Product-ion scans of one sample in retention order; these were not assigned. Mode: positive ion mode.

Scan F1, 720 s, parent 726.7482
|m/e|Rel. Int. %|
|---|---|
|726.7458|100|
|542.4848|18|
|685.4470|15|
|543.4885|12|
|666.4724|11|
|404.3568|10|
|686.4416|10|
|685.3536|6|
|146.9817|5|
|724.7595|5|
|724.5841|5|
|712.6467|5|
|240.2739|4|
|724.6442|4|
|690.6159|3|
|723.6085|3|
|544.4994|3|
|389.3544|3|

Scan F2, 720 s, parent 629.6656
|m/e|Rel. Int. %|
|---|---|
|629.6697|100|
|627.6433|7|
|613.6415|6|
|268.2964|5|
|599.6258|4|
|613.6011|4|
|333.3235|3|
|226.9559|3|
|626.5847|3|
|614.5688|3|
|627.5470|2|
|96.0902|2|
|626.5439|2|
|321.3270|2|
|324.2681|2|
|600.6132|2|
|98.0628|2|
|571.5793|2|

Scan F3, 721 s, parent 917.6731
|m/e|Rel. Int. %|
|---|---|
|917.6667|100|
|226.9499|38|
|852.5280|30|
|164.9213|27|
|853.5317|12|
|885.6379|10|
|915.7189|8|
|915.6660|8|
|852.7063|7|
|158.9597|7|
|783.5604|7|
|648.4678|7|
|850.6705|6|
|723.4755|6|
|887.6207|6|
|886.6203|6|
|854.5416|5|
|853.4606|5|

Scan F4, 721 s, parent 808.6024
|m/e|Rel. Int. %|
|---|---|
|672.6224|100|
|673.6302|66|
|146.9827|19|
|739.6384|18|
|674.6352|15|
|184.0742|14|
|740.6507|13|
|672.5086|10|
|672.4457|10|
|158.9661|10|
|670.6044|9|
|625.5090|9|
|806.7034|9|
|749.5146|9|
|806.6151|8|
|805.6030|7|
|777.5866|7|
|806.8112|7|

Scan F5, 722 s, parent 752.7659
|m/e|Rel. Int. %|
|---|---|
|752.7632|100|
|688.6299|17|
|688.5998|16|
|684.6168|13|
|750.5634|8|
|750.6718|8|
|750.6989|7|
|749.6350|7|
|570.5084|7|
|749.7133|7|
|749.6135|6|
|367.2582|5|
|689.6342|5|
|750.7494|4|
|322.3553|4|
|430.3684|4|
|695.4723|4|
|226.9518|3|

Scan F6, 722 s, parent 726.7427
|m/e|Rel. Int. %|
|---|---|
|726.7447|100|
|542.4880|14|
|685.4229|14|
|666.4721|11|
|686.4314|10|
|146.9874|8|
|723.6584|7|
|543.4973|6|
|658.6137|6|
|724.6881|6|
|724.6202|5|
|723.4874|4|
|723.6026|3|
|710.6328|3|
|712.6807|3|
|135.0099|3|
|723.5452|3|
|402.3893|3|

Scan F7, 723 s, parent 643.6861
|m/e|Rel. Int. %|
|---|---|
|643.6847|100|
|613.6357|3|
|641.6602|2|
|614.6403|2|
|641.5796|1|
|613.5760|1|
|333.3282|1|
|640.6147|1|
|640.6630|1|

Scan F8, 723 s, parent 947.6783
|m/e|Rel. Int. %|
|---|---|
|226.9506|100|
|947.6725|73|
|158.9669|60|
|811.6498|54|
|812.6694|28|
|227.9601|18|
|813.6743|15|
|945.6755|15|
|915.6537|15|
|364.3038|14|
|228.1910|11|
|879.7155|11|
|881.4949|10|
|160.1280|10|
|201.0588|9|
|141.0264|9|
|903.6985|9|
|296.2457|9|

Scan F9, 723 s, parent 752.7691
|m/e|Rel. Int. %|
|---|---|
|752.7649|100|
|688.6268|27|
|684.6410|8|
|749.5988|8|
|750.5941|8|
|684.6067|7|
|750.6710|7|
|685.6027|6|
|689.6155|6|
|749.6848|6|
|123.1006|5|
|226.9591|5|
|442.3465|4|
|353.2169|3|
|378.3181|3|
|96.0866|3|
|322.3413|3|
|686.5428|3|

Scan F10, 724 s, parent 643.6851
|m/e|Rel. Int. %|
|---|---|
|643.6837|100|
|641.6654|4|
|613.6313|2|
|333.3374|1|
|614.6366|1|
|640.6274|1|

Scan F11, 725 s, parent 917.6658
|m/e|Rel. Int. %|
|---|---|
|917.6696|100|
|226.9503|42|
|852.5308|35|
|164.9240|26|
|158.9678|17|
|885.6342|12|
|853.5240|11|
|854.5438|10|
|886.6324|9|
|648.4290|8|
|853.4769|7|
|648.4730|7|
|146.9881|7|
|854.4908|6|
|294.9337|6|
|915.6654|6|
|898.8203|5|
|915.5817|5|

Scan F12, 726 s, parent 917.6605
|m/e|Rel. Int. %|
|---|---|
|917.6613|100|
|852.5200|53|
|164.9250|44|
|226.9538|32|
|885.6151|18|
|886.6295|17|
|853.5453|15|
|158.9695|10|
|915.6761|10|
|146.9829|10|
|850.6737|9|
|887.6486|9|
|649.4536|8|
|648.4525|7|
|782.5629|7|
|854.5276|7|
|723.4969|6|
|782.5186|6|

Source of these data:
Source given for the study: animalia
Mass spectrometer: maXis
Preparation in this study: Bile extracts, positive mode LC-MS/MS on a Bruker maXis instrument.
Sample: method: positive mode LC-MS/MS, maXis; material: bile
Project: Bile Extracts from over 1600 animals Positive mode
Keywords: Bile Acids, Animals, Bile Salts
Repository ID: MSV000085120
